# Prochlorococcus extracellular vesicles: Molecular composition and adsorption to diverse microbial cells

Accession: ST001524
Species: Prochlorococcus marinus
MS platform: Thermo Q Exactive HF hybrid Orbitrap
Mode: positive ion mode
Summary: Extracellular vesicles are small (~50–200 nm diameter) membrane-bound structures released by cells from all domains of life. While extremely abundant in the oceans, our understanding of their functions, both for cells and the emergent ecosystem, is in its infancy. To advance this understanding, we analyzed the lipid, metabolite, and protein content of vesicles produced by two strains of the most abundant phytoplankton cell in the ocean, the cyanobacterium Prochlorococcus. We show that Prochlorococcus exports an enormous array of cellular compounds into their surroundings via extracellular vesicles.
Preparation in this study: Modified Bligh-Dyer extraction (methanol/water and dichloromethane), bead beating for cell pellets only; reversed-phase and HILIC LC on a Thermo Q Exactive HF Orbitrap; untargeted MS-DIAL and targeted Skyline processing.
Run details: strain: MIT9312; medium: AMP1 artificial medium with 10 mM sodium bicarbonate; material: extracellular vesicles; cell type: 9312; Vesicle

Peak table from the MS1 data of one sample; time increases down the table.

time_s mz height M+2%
772 140.021 1.8e5 -
772 154.990 1.6e5 -
772 237.001 1.5e5 -
772 223.039 1.0e5 -
772 303.960 7.4e4 -
772 142.054 6.9e4 -
773 163.033 4.1e5 -
774 182.077 5.4e5 -
774 143.067 1.7e5 -
774 137.984 1.4e5 -
775 267.976 9.4e4 -
775 333.027 5.9e4 -
775 224.073 5.8e4 -
775 203.956 5.8e4 -
775 201.057 5.3e4 -
775 92.037 4.4e4 -
775 279.001 4.2e4 -
776 166.082 2.1e5 -
776 438.998 5.3e4 -
776 194.104 3.9e4 -
776 240.003 3.9e4 -
777 212.986 8.3e4 -
777 340.970 6.0e4 -
777 222.921 4.7e4 -
777 339.935 4.2e4 -
777 454.928 4.0e4 -
778 259.963 1.9e5 -
778 223.955 1.8e5 -
778 281.946 8.0e4 -
778 260.964 6.8e4 -
778 241.953 6.3e4 -
778 342.004 6.2e4 -
778 320.965 5.3e4 -
778 189.113 4.0e4 -
779 260.997 5.0e5 25
779 242.999 3.9e5 15
779 348.977 2.1e5 29
779 276.975 2.0e5 -
779 223.033 1.9e5 -
779 201.973 1.9e5 -
779 303.921 1.1e5 -
779 304.987 9.3e4 -
779 217.950 9.2e4 -
779 280.984 8.5e4 -
779 206.077 7.8e4 -
779 528.354 6.7e4 -
779 360.913 6.0e4 -
779 115.060 4.5e4 -
780 384.953 2.6e5 -
780 442.912 1.1e5 -
780 279.983 1.1e5 -
780 373.094 1.0e5 -
780 362.946 9.5e4 -
780 540.876 8.5e4 -
780 401.899 8.3e4 -
780 281.939 8.1e4 -
780 400.931 8.0e4 -
780 386.951 7.0e4 -
780 285.030 6.7e4 -
780 323.967 6.7e4 -
780 91.051 4.1e4 -
781 131.118 3.7e5 -
781 297.916 7.8e4 -
781 515.839 6.8e4 -
781 439.883 5.1e4 -
781 360.950 4.9e4 -
781 222.012 4.8e4 -
782 499.862 2.5e5 24
782 242.223 1.6e5 -
782 597.827 1.1e5 40
782 654.787 9.9e4 -
782 395.892 9.2e4 -
782 578.794 6.8e4 -
782 572.789 6.3e4 -
782 776.727 4.5e4 -
783 102.128 5.1e5 -
783 377.960 1.2e5 -
783 774.734 7.0e4 -
783 112.062 6.5e4 -
783 216.085 4.2e4 -
783 695.802 4.2e4 -
783 85.051 4.0e4 -
784 164.093 6.7e4 -
784 796.713 5.2e4 -
784 296.046 4.6e4 -
784 169.097 4.5e4 -
784 698.748 3.9e4 -
785 556.812 2.4e5 27
785 458.850 1.8e5 -
785 353.936 8.7e4 -
785 676.769 7.3e4 -
785 576.787 6.0e4 -
785 415.211 4.7e4 -
785 696.745 4.5e4 -
785 220.170 4.1e4 -
785 872.707 4.1e4 -
785 272.970 4.0e4 -
786 144.982 5.1e5 -
786 270.279 2.4e5 -
786 452.843 9.5e4 -
786 475.937 7.1e4 -
786 241.155 4.9e4 -
786 576.798 4.6e4 -
786 381.109 4.1e4 -
786 148.106 3.8e4 -
787 146.980 2.3e5 -
787 164.128 1.2e5 -
787 130.159 1.2e5 -
787 478.822 6.6e4 -
787 240.925 5.6e4 -
787 519.836 5.3e4 -
787 355.934 4.5e4 -
787 163.075 4.2e4 -
787 157.134 4.1e4 -
787 219.988 3.9e4 -
788 164.930 6.4e4 -
788 555.818 4.1e4 -
788 452.394 3.8e4 -
789 126.077 6.0e4 -
789 117.102 4.0e4 -
789 126.091 4.3e4 -
790 399.890 1.7e5 -
790 117.085 8.3e4 -
790 513.844 4.8e4 -
790 477.913 4.3e4 -
790 100.040 4.1e4 -
791 119.082 4.0e5 -
791 313.996 7.1e4 -
791 527.995 4.7e4 -
791 104.090 3.9e4 -
792 171.124 5.8e4 -
793 107.061 4.0e4 -
794 103.131 4.3e4 -
795 460.824 1.1e5 -
795 151.087 7.3e4 -
795 396.861 6.2e4 -
795 114.055 4.6e4 -
795 189.113 4.5e4 -
795 415.212 4.5e4 -
795 124.076 4.3e4 -
795 102.075 3.8e4 -
796 139.061 4.4e4 -
796 101.035 4.0e4 -
796 144.081 3.8e4 -
796 621.784 3.8e4 -
797 456.840 3.1e5 -
797 183.975 1.2e5 -
798 656.764 1.1e5 -
798 271.282 4.9e4 -
800 417.860 4.0e4 -
801 84.058 4.9e4 -
801 319.989 4.0e4 -
802 554.817 2.1e5 -
802 497.867 2.0e5 -
802 473.958 8.1e4 -
803 228.207 4.8e4 -
803 130.065 3.8e4 -
804 113.060 4.3e4 -
805 438.842 3.5e5 -
805 183.124 5.4e4 -
805 143.154 4.3e4 -
806 87.092 3.5e5 -
806 433.887 2.8e5 -
806 219.187 1.2e5 -
806 358.876 8.2e4 -
806 306.030 7.1e4 -
807 137.071 9.2e4 -
808 186.124 3.8e4 -
809 251.991 6.7e4 -
810 142.119 6.4e4 -
811 104.090 4.3e4 -
811 189.113 4.0e4 -
813 684.202 3.9e4 -
815 223.977 8.8e4 -
815 92.037 3.9e4 -
816 266.007 4.0e4 -
817 536.807 6.8e4 -
818 603.153 1.9e5 -
818 487.166 1.1e5 -
818 724.102 6.8e4 -
818 514.837 4.4e4 -
818 241.003 4.2e4 -
818 268.014 3.8e5 -
818 353.921 1.4e5 -
818 703.872 6.7e4 -
818 821.075 5.4e4 -
819 505.176 7.8e4 -
819 625.122 7.0e4 -
819 187.098 3.8e4 -
820 527.159 3.8e5 -
820 723.100 1.9e5 -
820 325.113 1.2e5 -
820 725.101 4.0e4 -
820 504.192 3.8e4 -
821 190.957 3.9e4 -
821 195.088 3.8e4 -
822 801.848 5.5e4 -
823 361.936 5.1e4 -
823 183.143 3.8e4 -
825 107.061 4.3e4 -
